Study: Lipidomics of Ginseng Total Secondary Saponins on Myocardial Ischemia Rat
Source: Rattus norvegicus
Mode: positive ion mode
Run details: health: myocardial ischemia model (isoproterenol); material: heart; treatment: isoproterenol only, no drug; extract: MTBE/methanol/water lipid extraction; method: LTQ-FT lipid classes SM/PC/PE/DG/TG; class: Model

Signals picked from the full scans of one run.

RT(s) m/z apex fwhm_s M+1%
1160 442.191 3.3e3 15 -
1161 413.266 5.0e3 10 -
1161 875.789 4.2e3 10 -
1163 463.319 2.6e3 11 -
1165 703.500 4.8e3 19 -
1167 588.409 3.2e3 9 -
1169 877.801 3.1e3 9 -
1178 703.499 3.9e3 7 -
1178 872.767 2.4e3 7 -
1179 566.428 4.5e3 7 -
1179 900.801 3.6e3 30 -
1181 876.801 4.6e3 29 -
1185 794.602 4.7e3 29 -
1188 905.680 3.6e3 15 -
1192 697.542 4.9e3 8 -
1192 413.266 4.8e3 19 -
1192 830.550 4.1e3 6 -
1192 819.516 3.5e3 28 -
1193 703.501 4.9e3 6 -
1195 804.546 3.3e3 9 -
1198 588.409 4.6e3 13 -
1198 848.770 2.8e3 15 -
1204 718.470 3.9e3 7 -
1212 588.409 3.3e3 7 -
1213 830.551 3.9e3 9 -
1215 591.241 4.1e3 7 -
1215 905.680 3.4e3 10 -
1217 875.788 4.7e3 10 -
1219 792.565 1.7e3 16 -
1223 718.470 4.5e3 19 -
1224 815.490 3.7e3 14 -
1224 566.428 3.5e3 11 -
1230 442.192 4.7e3 33 -
1232 816.585 3.8e3 6 -
1239 819.516 3.9e3 40 -
1240 566.428 3.8e3 16 -
1240 812.654 3.2e3 39 -
1242 403.233 4.3e3 14 -
1242 588.409 4.1e3 29 -
1246 697.541 3.6e3 39 -
